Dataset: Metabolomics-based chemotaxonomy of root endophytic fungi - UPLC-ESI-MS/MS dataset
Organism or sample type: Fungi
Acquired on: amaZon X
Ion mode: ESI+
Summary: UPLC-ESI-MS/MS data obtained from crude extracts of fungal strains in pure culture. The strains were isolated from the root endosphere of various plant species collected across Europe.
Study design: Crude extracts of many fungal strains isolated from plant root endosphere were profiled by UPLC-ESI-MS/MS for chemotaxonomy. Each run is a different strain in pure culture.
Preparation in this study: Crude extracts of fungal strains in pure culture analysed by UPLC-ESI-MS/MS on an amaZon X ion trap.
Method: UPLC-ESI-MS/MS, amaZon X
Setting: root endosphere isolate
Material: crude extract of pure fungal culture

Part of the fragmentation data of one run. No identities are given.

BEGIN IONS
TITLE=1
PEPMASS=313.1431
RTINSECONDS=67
109.1079 60
172.1909 46
220.1853 37
237.1299 86
257.1265 68
267.8992 42
280.0322 81
293.0382 100
293.2336 47
296.0405 39
END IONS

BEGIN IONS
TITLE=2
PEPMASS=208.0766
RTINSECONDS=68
110.0219 11
133.0161 46
137.0526 14
148.0627 24
166.0135 10
176.0382 57
181.9906 13
186.8445 45
189.0641 100
190.0155 31
END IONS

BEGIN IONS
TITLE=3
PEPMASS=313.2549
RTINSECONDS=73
109.0800 100
123.1083 63
135.0626 50
137.0629 41
238.2477 45
257.2033 49
290.1488 45
293.1544 64
294.2354 50
295.1432 67
END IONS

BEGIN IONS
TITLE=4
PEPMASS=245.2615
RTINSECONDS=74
120.0595 100
125.0638 10
144.8683 8
163.1102 8
201.0432 10
217.1172 68
225.8377 12
227.0182 31
228.0344 12
228.9730 13
END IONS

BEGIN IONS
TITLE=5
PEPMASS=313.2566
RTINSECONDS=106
123.0520 76
125.1556 40
239.1398 100
252.1485 60
257.1279 50
277.2991 51
279.2230 50
281.8343 38
295.1259 67
296.0786 52
END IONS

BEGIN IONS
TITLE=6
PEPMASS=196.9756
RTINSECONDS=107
101.9584 12
116.9650 6
135.0216 28
149.0849 91
154.8970 43
167.0845 39
176.9843 46
177.9725 100
186.8964 31
194.9906 26
END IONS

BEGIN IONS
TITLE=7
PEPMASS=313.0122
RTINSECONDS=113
109.1185 43
123.1399 81
172.1712 33
214.1468 32
237.1294 98
253.8737 40
257.1328 100
293.1890 61
294.9933 52
296.0413 57
END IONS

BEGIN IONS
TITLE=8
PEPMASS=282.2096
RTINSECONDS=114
135.1430 33
149.0907 20
180.0173 100
205.0738 23
245.2041 28
247.1626 79
249.0137 23
263.1853 37
264.1909 21
265.1977 71
END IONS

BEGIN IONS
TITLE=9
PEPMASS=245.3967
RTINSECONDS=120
120.0336 100
121.9279 12
130.8656 13
147.0622 18
198.9852 13
199.9253 15
202.7720 11
211.9866 24
217.0388 29
225.9908 56
END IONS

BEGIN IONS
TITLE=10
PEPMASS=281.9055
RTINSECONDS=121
153.0597 16
180.0479 82
208.0638 21
245.1968 16
247.1804 100
247.9682 16
249.0449 27
263.1415 33
264.1213 16
265.2452 63
END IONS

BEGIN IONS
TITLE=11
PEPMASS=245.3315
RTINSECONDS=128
120.0820 100
184.2010 25
185.9643 16
217.0212 98
223.9280 14
224.9686 17
225.8677 17
226.0830 24
227.1364 23
227.8966 35
END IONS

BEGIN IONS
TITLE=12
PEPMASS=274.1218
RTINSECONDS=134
212.0243 10
226.9277 6
227.8935 18
242.0297 100
243.0713 19
245.1617 11
253.9031 12
255.9194 10
256.1465 5
257.0939 14
END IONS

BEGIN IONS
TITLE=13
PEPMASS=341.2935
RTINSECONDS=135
263.9907 28
272.9138 29
281.0182 61
282.1486 100
285.1801 48
296.0562 34
299.8539 36
312.1165 96
321.2018 31
322.1918 65
END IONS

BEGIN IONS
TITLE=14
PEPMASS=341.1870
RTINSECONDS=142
109.1331 39
137.0714 34
265.2028 33
281.0889 47
282.1130 100
285.2617 45
303.8468 22
312.1210 42
322.2657 32
323.0195 48
END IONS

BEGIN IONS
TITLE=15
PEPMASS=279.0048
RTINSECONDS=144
148.9896 39
161.0918 46
177.0062 45
179.0193 66
179.9903 46
187.0285 100
208.0696 47
218.9474 53
243.1824 42
259.0834 40
END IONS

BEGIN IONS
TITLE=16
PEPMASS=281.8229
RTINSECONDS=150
177.0446 54
179.0415 56
180.0036 100
187.0315 46
202.0437 45
205.0712 80
220.0289 60
247.2039 76
248.9792 38
265.1506 49
END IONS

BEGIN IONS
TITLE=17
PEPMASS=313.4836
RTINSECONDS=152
109.1076 100
122.9241 55
134.9171 54
156.1156 54
183.1156 52
187.1203 62
218.0934 92
257.1736 77
294.1407 46
296.0474 55
END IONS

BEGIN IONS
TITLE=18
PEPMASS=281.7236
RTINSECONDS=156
163.1554 27
177.0499 44
179.0569 50
180.0720 100
187.0040 47
202.0454 40
205.0352 75
247.1811 65
263.1628 31
265.1595 41
END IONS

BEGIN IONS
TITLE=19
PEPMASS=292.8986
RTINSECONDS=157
230.9952 41
232.0023 10
245.0663 20
257.0110 10
258.9908 16
263.0219 49
264.0900 19
273.0483 42
273.9967 11
275.0171 100
END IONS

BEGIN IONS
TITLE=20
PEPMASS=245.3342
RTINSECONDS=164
120.0864 100
197.0764 9
214.9698 37
217.0630 33
225.0734 20
226.1086 15
226.8745 11
227.0899 15
227.9500 15
229.0702 14
END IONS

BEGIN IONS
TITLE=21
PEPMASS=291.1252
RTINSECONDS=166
203.0299 27
216.9915 22
231.0009 66
231.9667 15
245.0829 17
246.0738 14
258.9637 20
263.0131 100
272.0377 15
273.0498 59
END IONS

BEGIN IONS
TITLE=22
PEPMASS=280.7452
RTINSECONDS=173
161.0323 19
163.0428 13
177.0190 13
180.0755 13
187.0398 45
202.0404 32
205.0332 50
208.0680 100
219.9938 13
248.0011 14
END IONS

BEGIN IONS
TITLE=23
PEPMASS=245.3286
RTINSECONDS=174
120.0617 100
171.0531 20
215.0573 58
217.0663 90
222.8967 16
225.0664 22
226.0033 17
227.0746 57
235.9953 16
241.8656 15
END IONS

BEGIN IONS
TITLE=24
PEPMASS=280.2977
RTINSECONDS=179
159.0583 19
161.0357 23
177.0549 30
178.0559 21
179.0520 23
187.0443 62
202.0607 36
205.0408 52
208.0756 100
248.0337 21
END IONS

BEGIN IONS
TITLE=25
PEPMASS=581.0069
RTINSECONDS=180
272.0125 15
302.0387 100
303.0426 13
545.9528 2
END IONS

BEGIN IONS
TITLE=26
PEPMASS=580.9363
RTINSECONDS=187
272.0487 12
272.9889 2
301.6711 3
302.0347 100
303.0262 20
END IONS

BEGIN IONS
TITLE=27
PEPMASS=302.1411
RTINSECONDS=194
147.1098 13
173.0681 10
216.9547 10
271.0341 14
272.0288 100
281.9317 20
283.0879 95
284.0980 37
284.9963 32
285.1693 9
END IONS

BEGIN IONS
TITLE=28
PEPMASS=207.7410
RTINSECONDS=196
121.0067 50
136.1158 70
145.1753 100
146.9906 62
159.9445 66
161.1438 45
163.9904 55
178.0536 68
190.9953 49
198.9280 58
END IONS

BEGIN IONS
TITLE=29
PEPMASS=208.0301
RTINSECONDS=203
148.0686 71
149.0842 20
159.9906 42
162.1156 38
164.0250 62
176.0820 100
176.9278 23
178.9941 74
187.9649 57
190.0210 20
END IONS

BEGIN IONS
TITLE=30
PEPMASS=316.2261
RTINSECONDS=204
109.0724 30
247.0063 61
256.2488 29
286.9593 40
296.1703 42
296.9031 45
298.0380 38
298.9514 100
299.2008 37
299.8394 27
END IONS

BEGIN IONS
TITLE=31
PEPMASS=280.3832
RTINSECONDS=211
159.1027 33
163.0519 28
177.0822 57
178.0533 28
179.0634 100
187.0440 60
202.0187 61
205.0431 66
208.0392 63
220.0298 31
END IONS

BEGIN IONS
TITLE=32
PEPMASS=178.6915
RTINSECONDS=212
121.1146 4
131.0686 18
132.0845 6
135.0527 5
149.1686 16
158.9070 100
159.0770 12
176.8649 3
END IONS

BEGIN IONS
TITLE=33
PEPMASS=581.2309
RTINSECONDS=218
198.9426 3
228.0162 3
254.0038 21
269.9794 6
271.0355 13
272.0188 42
273.0743 4
302.0296 100
303.0676 22
349.7827 2
END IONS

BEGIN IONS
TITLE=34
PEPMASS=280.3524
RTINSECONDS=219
161.0260 44
177.0367 74
179.0264 62
180.0078 29
187.0438 77
202.0204 48
205.0380 72
208.0584 100
220.0632 26
248.0417 33
END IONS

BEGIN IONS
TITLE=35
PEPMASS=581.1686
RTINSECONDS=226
253.9873 6
272.0804 32
302.0152 100
303.0446 14
315.0331 6
348.1839 5
562.1777 5
562.9729 12
564.0813 7
565.1648 7
END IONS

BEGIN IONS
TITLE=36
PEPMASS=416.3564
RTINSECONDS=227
168.0328 17
271.0097 100
272.0237 14
302.0117 7
337.9914 11
356.0865 51
357.1543 9
386.1007 10
397.0366 7
398.0765 24
END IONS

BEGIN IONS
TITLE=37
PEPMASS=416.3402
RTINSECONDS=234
167.9708 18
253.1595 21
271.0080 100
296.0834 22
338.1543 19
356.1038 81
387.1189 17
395.2720 15
397.1584 20
398.1197 77
END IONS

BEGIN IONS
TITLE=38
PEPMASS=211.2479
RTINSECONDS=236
141.1271 20
149.0710 36
159.0530 23
173.1931 44
177.0400 100
177.8966 22
181.1142 77
182.0530 23
191.0767 19
192.9680 18
END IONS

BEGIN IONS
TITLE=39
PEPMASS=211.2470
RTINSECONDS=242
113.9593 19
138.1319 21
149.8654 10
154.9737 22
166.1451 20
167.1467 15
178.0384 12
181.1157 20
183.1059 100
193.0359 12
END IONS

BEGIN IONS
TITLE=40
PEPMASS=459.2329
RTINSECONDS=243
240.0653 49
254.0365 5
296.0440 8
314.0447 100
315.0392 15
332.0216 13
423.0705 5
428.1046 5
441.1075 9
442.1144 7
END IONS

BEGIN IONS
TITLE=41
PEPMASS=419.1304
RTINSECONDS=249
271.0094 31
272.0009 34
274.0701 23
292.0827 19
386.0008 6
391.1514 6
399.2016 6
400.1712 13
401.1189 100
402.0958 15
END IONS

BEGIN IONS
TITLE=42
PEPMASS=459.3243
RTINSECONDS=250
254.0716 22
314.0500 100
396.0488 19
421.8974 18
423.0100 25
424.1640 20
440.1164 41
441.1170 30
442.0722 26
443.0199 24
END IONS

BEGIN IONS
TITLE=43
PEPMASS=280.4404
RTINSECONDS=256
159.0450 46
161.0346 100
177.0551 53
179.0032 87
187.0081 47
192.0177 93
202.0273 58
205.0451 82
220.0403 45
262.0347 47
END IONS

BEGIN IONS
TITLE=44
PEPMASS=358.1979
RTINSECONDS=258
111.0781 100
128.0818 11
153.0068 80
238.0223 14
280.0098 11
295.0094 10
328.1044 12
339.1129 25
340.1502 13
341.0342 11
END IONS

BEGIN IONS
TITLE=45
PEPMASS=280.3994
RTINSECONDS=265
161.0665 26
179.0585 26
187.0324 27
204.9617 20
208.0861 100
218.9596 29
220.0862 21
261.0709 52
262.1107 29
263.0248 36
END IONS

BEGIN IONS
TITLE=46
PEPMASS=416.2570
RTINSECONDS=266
270.9894 66
356.0764 100
357.0443 6
371.2566 8
379.0452 6
381.1278 6
397.1362 10
398.1444 15
399.1232 15
400.0705 12
END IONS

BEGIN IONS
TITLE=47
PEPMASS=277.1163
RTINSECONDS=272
191.0074 35
203.0211 10
217.0134 20
227.0349 13
231.0433 7
245.0315 51
249.0636 100
250.0755 11
259.0549 65
260.0211 8
END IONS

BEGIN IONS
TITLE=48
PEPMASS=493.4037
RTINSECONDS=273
231.0407 20
259.0072 15
344.1046 12
358.1028 100
359.1159 15
376.1191 17
404.0582 24
432.0788 10
475.1706 99
476.1613 24
END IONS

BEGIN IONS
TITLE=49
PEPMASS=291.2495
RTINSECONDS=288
195.9470 4
249.0151 2
258.9912 100
260.0051 10
262.0510 3
271.0919 3
272.0006 5
273.0353 32
273.9962 4
END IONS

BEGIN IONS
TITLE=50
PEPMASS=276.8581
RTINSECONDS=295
186.0391 13
191.0452 28
217.0456 15
243.0336 100
244.0506 20
245.0034 28
249.0174 69
256.9805 18
258.0711 17
259.0658 54
END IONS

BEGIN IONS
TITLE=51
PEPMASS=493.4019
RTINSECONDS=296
358.1489 100
359.1346 21
404.0822 24
432.0465 26
433.1105 24
457.0826 29
474.1150 73
475.1544 95
476.1802 47
477.2056 16
END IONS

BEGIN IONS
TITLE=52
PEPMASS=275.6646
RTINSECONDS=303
163.9983 5
229.0913 2
232.0781 3
241.9966 3
243.0150 100
244.0104 15
247.0628 4
257.0302 21
258.0650 9
END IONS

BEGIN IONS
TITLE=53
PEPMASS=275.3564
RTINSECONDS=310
242.9818 100
244.0032 15
256.0917 4
257.0594 23
258.0247 4
END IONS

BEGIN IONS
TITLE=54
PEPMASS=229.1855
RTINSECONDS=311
111.1334 44
114.0528 31
118.9906 22
143.0841 17
167.0231 33
168.9294 32
180.9015 18
200.0531 24
206.2416 69
209.0160 100
END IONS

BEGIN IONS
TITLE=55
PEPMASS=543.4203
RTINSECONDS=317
253.0270 6
275.0402 3
338.0835 15
339.0775 3
398.0861 100
399.0853 19
400.0932 2
483.0858 5
END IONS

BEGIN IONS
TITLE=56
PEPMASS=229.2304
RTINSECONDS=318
151.0504 26
181.0611 39
183.0667 89
185.0755 24
191.0941 19
203.9009 43
209.0256 100
209.2081 29
210.1867 24
213.0219 20
END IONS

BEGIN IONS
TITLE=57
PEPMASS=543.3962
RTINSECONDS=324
252.9840 5
338.0533 9
398.0828 100
399.0714 19
400.1034 2
483.1066 14
484.1390 2
END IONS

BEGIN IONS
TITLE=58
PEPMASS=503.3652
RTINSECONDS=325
316.0789 8
358.0952 100
359.0900 18
376.0721 22
378.0207 8
443.1440 48
444.1427 11
461.1287 20
475.1741 56
476.1687 15
END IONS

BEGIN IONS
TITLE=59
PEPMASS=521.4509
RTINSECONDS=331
358.0643 13
359.0941 4
376.0447 4
443.1838 5
475.1736 3
476.1483 3
503.1111 100
504.1192 21
END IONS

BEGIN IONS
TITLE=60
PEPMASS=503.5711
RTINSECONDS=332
358.0915 100
359.1084 18
376.0723 20
443.1488 68
444.1588 16
461.1042 21
475.1778 59
476.1544 8
485.0875 10
486.1281 10
END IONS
